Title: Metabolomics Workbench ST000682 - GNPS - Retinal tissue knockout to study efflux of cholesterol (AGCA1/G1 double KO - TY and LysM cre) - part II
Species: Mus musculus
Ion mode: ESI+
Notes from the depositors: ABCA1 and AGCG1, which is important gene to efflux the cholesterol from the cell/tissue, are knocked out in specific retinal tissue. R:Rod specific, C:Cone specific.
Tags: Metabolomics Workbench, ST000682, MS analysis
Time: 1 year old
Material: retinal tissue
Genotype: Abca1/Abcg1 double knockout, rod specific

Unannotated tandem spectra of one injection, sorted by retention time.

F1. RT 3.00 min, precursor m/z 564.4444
strong (>30%): 553.253
medium (5-30%): 564.446 510.438 419.188 309.279
weak (<5%): 562.642 559.409 559.370 559.324 559.146 559.121 547.418 524.466 524.446 524.332 510.356 507.430 493.406 315.293 284.294

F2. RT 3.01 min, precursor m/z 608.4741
strong (>30%): 553.255 309.279
medium (5-30%): 564.446 547.423
weak (<5%): 564.383 564.352 559.481 559.428 559.408 559.129 551.481 524.466 524.435 524.372 524.352 510.437 510.415 510.351 507.419 493.413 419.182 382.304 382.257 315.285 313.134 284.294 279.160 149.026

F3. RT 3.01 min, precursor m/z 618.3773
strong (>30%): 553.252 309.280
medium (5-30%): 618.374 608.463 608.433 591.440 564.448 547.425 507.429 88.113
weak (<5%): 608.490 564.375 564.266 559.391 545.295 542.402 531.272 524.452 524.435 524.329 510.452 510.369 493.413 493.390 435.176 419.185 411.343 284.291

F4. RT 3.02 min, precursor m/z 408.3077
strong (>30%): 408.310 391.289 362.305 250.178 236.162 235.169 221.176 195.123 149.023
medium (5-30%): 406.287 391.351 266.173 248.156 222.184 220.165 218.102 206.151 192.137 179.109 178.118 167.033 164.119 150.089 136.077 133.087 122.059 81.021
weak (<5%): 164.104

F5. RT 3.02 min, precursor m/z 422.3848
strong (>30%): 408.320 250.178 236.160 235.168 195.123
medium (5-30%): 422.390 415.367 415.305 415.284 415.263 415.229 408.299 406.294 405.365 391.345 391.298 391.278 362.304 348.299 276.263 266.175 250.202 220.166 206.122 192.138 179.109 164.101 149.023

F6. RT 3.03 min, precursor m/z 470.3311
strong (>30%): 453.333 442.332 425.368 425.313 425.184 422.238 408.386 408.306 405.360 250.181 236.159 195.120
medium (5-30%): 470.326 453.300 422.385 422.360 415.331 415.281 415.262 415.220 362.306 327.285 235.171 206.154 175.132 149.019 133.099 59.062

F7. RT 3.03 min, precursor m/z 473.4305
strong (>30%): 473.429 470.325 453.317 442.334 422.389 408.308 405.358 391.283 250.182 195.123 88.113 59.064
medium (5-30%): 470.455 470.374 470.252 453.389 442.314 425.303 425.201 425.172 422.350 422.301 415.279 398.362 362.295 266.177 250.170 236.159

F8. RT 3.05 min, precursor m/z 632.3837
strong (>30%): 632.378 589.325 531.275
medium (5-30%): 545.284 435.171
weak (<5%): 589.475 589.432 545.401 545.339 411.187 397.204 379.105 263.129 229.003 183.041 88.113 59.063

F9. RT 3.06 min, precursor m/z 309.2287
strong (>30%): 283.258 283.158 163.152 135.119 59.053
medium (5-30%): 309.230 283.287 283.124 196.144 177.161 171.136 171.021 150.024 149.134 142.057 140.067 127.083
weak (<5%): 123.078

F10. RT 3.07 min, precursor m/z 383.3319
strong (>30%): 367.282
medium (5-30%): 383.331 345.300 327.291 301.141
weak (<5%): 362.326 271.262 253.250

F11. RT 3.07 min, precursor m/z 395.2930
strong (>30%): 367.280
medium (5-30%): 383.331 345.297 327.290 301.140
weak (<5%): 383.256 383.205 366.108 362.337 341.236 327.226 253.254 195.111

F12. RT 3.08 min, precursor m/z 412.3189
strong (>30%): 367.280
medium (5-30%): 412.313 395.289 383.331 383.252 345.302 327.289 301.142 275.257
weak (<5%): 395.359 395.313 395.248 383.209 377.343 367.225 366.132 362.334 349.338 327.225 309.167 253.253 244.255 233.175 203.130 175.130 107.070 59.060 59.050

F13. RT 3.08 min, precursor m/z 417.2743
strong (>30%): 383.326 367.281 275.257
medium (5-30%): 417.277 412.457 412.318 412.286 395.359 395.268 383.250 377.347 345.295 327.288 301.145
weak (<5%): 399.335 395.322 395.295 383.171 381.306 376.318 366.131 359.240 352.342 352.307 275.287 253.248 244.260 59.062

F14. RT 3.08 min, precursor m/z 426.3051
strong (>30%): 417.276 383.329 367.283
medium (5-30%): 417.340 412.445 412.396 412.315 409.280 395.331 395.289 395.262 383.248 345.299 327.287 301.140 275.257
weak (<5%): 417.216 412.280 409.362 409.332 400.327 395.376 395.223 383.265 377.359 367.318 101.059 59.065

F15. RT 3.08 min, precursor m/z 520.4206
strong (>30%): 417.269 367.279 309.280
medium (5-30%): 503.407 426.382 426.350 426.304 417.335 412.447 412.385 412.319 412.299 395.273 383.335 383.260 345.306 327.290 275.257 242.280 159.061
weak (<5%): 520.414 426.457 426.426 426.241 400.351 399.321 395.301 383.243

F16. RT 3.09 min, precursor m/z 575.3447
strong (>30%): 417.274 383.324 367.281 309.279 280.162 279.157 205.084 149.022
medium (5-30%): 520.438 520.418 520.388 520.357 520.317 503.389 476.379 426.326 417.329 412.447 412.298 409.292 395.291 327.292 301.140 275.258 242.283 206.088 150.025 59.063

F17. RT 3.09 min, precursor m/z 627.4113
strong (>30%): 575.416 575.357 367.281 309.278 280.162 279.159 219.173 206.089 205.085 149.023
medium (5-30%): 575.461 575.440 575.305 520.404 520.359 476.372 426.289 417.274 412.446 412.288 383.348 383.323 327.286 302.274 301.141 275.262 150.026 59.062

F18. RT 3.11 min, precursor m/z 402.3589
strong (>30%): 402.357 149.023
medium (5-30%): 385.330 367.335 341.285 341.241 341.150 341.092 313.164 313.133 279.164 209.073 205.087 174.147
weak (<5%): 385.209 353.332 313.341 313.270 279.088 269.246 253.243 247.056 219.058 156.134 137.143 135.118 123.113 59.063

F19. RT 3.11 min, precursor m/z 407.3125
strong (>30%): 407.309 402.369 402.349 385.323 174.148 149.023
medium (5-30%): 402.219 367.324 343.242 341.306 341.270 341.203 341.163 341.123 341.105 341.087 340.359 313.323 313.271 313.142 281.238 279.163 269.244 205.088 191.062 174.975 156.135 129.105

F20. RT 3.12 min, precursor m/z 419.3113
strong (>30%): 407.306 402.357 149.021
medium (5-30%): 419.306 407.257 407.236 407.180 402.412 402.391 402.277 402.268 402.216 385.357 385.298 341.304 341.268 341.229 341.095 313.266 313.141 301.132 283.250 269.250 219.055 174.142 156.146 59.067
weak (<5%): 71.088

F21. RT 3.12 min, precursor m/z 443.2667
strong (>30%): 443.268 402.361 383.248 341.237 327.220
medium (5-30%): 426.321 419.345 419.319 419.265 419.203 419.184 407.354 407.315 407.277 402.338 401.259 401.241 359.246 345.230 341.157 341.087 323.222 313.285 309.210 301.151 269.246 174.144 149.022

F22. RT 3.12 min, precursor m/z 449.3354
strong (>30%): 449.342 443.269 402.356 383.246 367.284 359.249 341.233 327.221 59.062
medium (5-30%): 443.338 443.315 419.336 419.307 419.228 407.309 407.279 407.190 402.402 402.269 401.249 345.228 341.099 323.225 315.232 313.279 313.145 171.146 104.991

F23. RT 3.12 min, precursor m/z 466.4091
strong (>30%): 449.340 443.272 402.355 367.284 345.230 341.237 327.220
medium (5-30%): 466.406 449.383 449.284 449.264 449.139 443.373 443.343 419.357 419.308 419.262 407.325 407.303 406.235 401.263 389.279 389.259 383.267 383.248 361.272 359.242 342.243

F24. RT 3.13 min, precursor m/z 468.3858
strong (>30%): 468.390 449.288 443.267 402.352 383.242 367.283 341.238 327.219
medium (5-30%): 466.406 466.324 451.369 449.385 449.356 449.333 443.341 419.198 407.302 407.267 406.244 389.264 385.300 383.272 369.272 361.272 345.233 342.249 283.172 133.084

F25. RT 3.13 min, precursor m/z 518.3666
strong (>30%): 518.368 468.391 449.284 443.271 381.301 367.282 341.237 327.219 159.066
medium (5-30%): 468.307 466.411 466.349 466.303 451.383 449.371 449.338 443.323 441.318 431.255 419.346 406.236 402.351 389.264 383.240 361.285 359.251 345.232 283.174

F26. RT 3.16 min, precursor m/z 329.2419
strong (>30%): 329.242 327.288 301.141
medium (5-30%): 302.143
weak (<5%): 327.228 327.188 327.076 317.195 317.122 302.310 302.291 271.266 251.002 233.036 174.992 98.987

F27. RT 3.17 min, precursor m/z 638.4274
strong (>30%): 618.329 602.354
medium (5-30%): 638.425 59.063
weak (<5%): 391.288 384.190 351.308

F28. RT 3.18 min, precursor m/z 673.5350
strong (>30%): 673.533 618.329 602.354 329.242
medium (5-30%): 638.421 367.283
weak (<5%): 638.307 631.495 621.309 613.505 582.258 389.263 384.184 351.309 315.225

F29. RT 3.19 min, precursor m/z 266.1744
strong (>30%): 266.173
medium (5-30%): 249.173 231.166 150.030 123.080 115.073 101.059
weak (<5%): 149.020 59.051 57.034

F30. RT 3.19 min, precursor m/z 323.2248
strong (>30%): 323.224 266.172
medium (5-30%): 249.159 231.156 223.100 56.966
weak (<5%): 266.234 222.147 203.086 165.105 163.155 150.026 150.016 149.130 149.012 119.015 83.085 72.958 56.973

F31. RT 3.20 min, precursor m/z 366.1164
strong (>30%): 341.234 329.296 88.112
medium (5-30%): 364.329 364.245 359.245 347.308 334.311 323.222 266.174 255.257
weak (<5%): 364.278 361.249 355.251 347.134 343.248 334.258 334.217 329.327 323.168 323.140 317.279 253.257 249.160 237.240 151.096 150.026 149.022

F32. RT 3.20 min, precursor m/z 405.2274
strong (>30%): 369.288 341.236
medium (5-30%): 359.248 323.225
weak (<5%): 383.285 382.260 369.237 369.183 368.113 366.239 366.199 364.259 347.321 347.303 334.312 329.299 327.279

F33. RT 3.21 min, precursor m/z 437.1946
strong (>30%): 413.266
medium (5-30%): 437.192 369.288 359.249 341.236 301.140
weak (<5%): 413.448 413.349 413.181 411.943 405.356 405.304 405.223 383.289 347.303 323.227 189.015

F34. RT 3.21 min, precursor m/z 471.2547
strong (>30%): 471.255 413.266
medium (5-30%): 437.192 369.289 341.237
weak (<5%): 454.293 437.375 437.348 437.324 437.292 437.247 413.458 413.181 411.942 405.328 405.247 405.224 396.250 395.137 382.253 377.124 364.269 364.249 359.248 329.292 323.228 301.142 59.062

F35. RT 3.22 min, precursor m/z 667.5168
strong (>30%): 667.516 545.379
medium (5-30%): 607.495 540.426 523.397 471.257 413.266 359.245 341.237 327.221
weak (<5%): 649.410 543.636 510.351 437.315 437.190 383.248 345.236 323.224 309.208 271.117 253.109 235.103 191.108

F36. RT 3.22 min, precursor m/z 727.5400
strong (>30%): 667.517 545.377
medium (5-30%): 727.542 607.495 471.257 443.268 383.246 359.245 341.234 327.220
weak (<5%): 685.527 667.414 667.350 540.420 523.400 510.353 413.263 401.257 345.228 323.222 309.206

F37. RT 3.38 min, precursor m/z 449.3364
strong (>30%): 413.267 59.063
medium (5-30%): 449.335 391.283 301.142 149.022
weak (<5%): 279.158 189.014

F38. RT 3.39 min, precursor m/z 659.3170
strong (>30%): 637.313
medium (5-30%): 654.336 581.258
weak (<5%): 525.186 413.267 393.084 353.189 337.027

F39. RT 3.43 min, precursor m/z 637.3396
strong (>30%): 565.243
medium (5-30%): 582.494 582.274 581.247 509.181 453.118 279.113 223.051
weak (<5%): 582.466 582.439 582.353 581.284 565.476 565.453 525.219 525.181 397.056 393.089 353.187 337.031 335.176 297.124 271.206 261.118 241.058 215.144 165.032

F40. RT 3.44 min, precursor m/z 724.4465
strong (>30%): 637.307
medium (5-30%): 581.249 565.244 509.188 88.112
weak (<5%): 637.458 582.491 582.275 565.469 525.184 453.119 393.094 353.186 337.022

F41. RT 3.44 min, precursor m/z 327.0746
strong (>30%): 327.071 153.071 59.053
medium (5-30%): 251.053 251.009 233.027 228.092 215.023 174.990 147.112 128.955 117.097 98.985 89.121 59.065
weak (<5%): 168.063

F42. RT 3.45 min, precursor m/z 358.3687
strong (>30%): 358.370 341.091
medium (5-30%): 341.306 341.276 340.353 327.283 327.219 327.084 327.069 274.975 229.142 153.064 152.061 57.072
weak (<5%): 341.259 341.220 341.168 327.198 327.099 292.985 247.054 233.030 228.098 174.988 119.078 117.021 88.119 71.090

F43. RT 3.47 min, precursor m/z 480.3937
strong (>30%): 478.390
medium (5-30%): 478.339 463.399 436.397 436.335 429.232 425.325 419.371 385.337 358.372 327.077 89.118 88.113
weak (<5%): 478.322 451.340 429.400 429.369 429.259 425.373 425.276 363.281 358.351 358.222 341.303 341.267 341.094 327.284 149.023

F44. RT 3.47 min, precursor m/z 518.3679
strong (>30%): 480.404 478.388
medium (5-30%): 518.364 480.445 480.346 480.325 480.266 463.402 441.308 436.368 436.337 429.343 429.239 425.321 419.380 385.344 381.302 363.258 358.364 167.991 159.063
weak (<5%): 501.338 451.298 436.267 429.267 403.185 195.114 149.020

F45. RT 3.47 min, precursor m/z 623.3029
strong (>30%): 623.298 478.392 381.296 159.065
medium (5-30%): 518.465 518.411 518.363 501.357 480.437 480.362 480.333 463.394 441.333 436.341 429.256 429.232 425.326 419.372 419.347 391.280 385.346 358.392 358.373 341.106 327.300 59.063
weak (<5%): 483.390 441.315

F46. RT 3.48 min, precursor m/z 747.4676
strong (>30%): 413.267 301.141
medium (5-30%): 691.423 623.305 478.387 429.236
weak (<5%): 730.465 674.388 674.369 623.372 618.346 618.315 579.186 562.259 518.413 518.381 506.193 483.352 480.433 480.398 480.341 478.308 441.330 429.309 425.326 381.303 177.097 163.111

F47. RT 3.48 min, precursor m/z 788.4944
strong (>30%): 413.266 301.142
medium (5-30%): 788.486 747.547 747.510 747.478 691.469 691.420 623.305 618.324 562.252 506.200 478.381 425.320 381.302
weak (<5%): 747.437 674.393 623.415 623.387 518.379 480.427 480.381 441.324 429.241 419.371 385.340 163.111 59.062

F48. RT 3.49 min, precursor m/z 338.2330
strong (>30%): 59.063
medium (5-30%): 278.177 176.023 101.058 60.083 60.067
weak (<5%): 338.231 278.224 261.201 236.078 218.035 194.031 142.083 131.074

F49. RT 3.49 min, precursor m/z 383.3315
strong (>30%): 383.331 369.384 324.324 301.139
medium (5-30%): 369.293 369.229 351.286 341.232 338.340 338.231 338.208 338.190 256.267 109.099 81.072
weak (<5%): 369.315 369.198 369.171 369.113 357.007 338.357 323.320 237.129 176.031 159.074 133.065 59.064 57.077

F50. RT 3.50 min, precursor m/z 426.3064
strong (>30%): 383.328
medium (5-30%): 417.351 417.278 417.249 399.316 399.254 391.351 369.381 338.344 324.329 301.135 278.189 133.097
weak (<5%): 417.331 417.225 409.278 401.292 399.352 390.324 386.712 369.296 338.222 335.137 301.156 299.176 237.194 175.014 88.116

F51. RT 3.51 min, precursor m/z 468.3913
strong (>30%): 442.340 383.330
medium (5-30%): 433.376 426.384 425.352 425.312 417.362 417.338 417.251 417.222 409.284 409.261 399.329 399.290 399.241 393.330 383.261 383.227 369.380 369.314 324.327 321.187 301.139 283.173 251.180 233.177 133.083 115.074
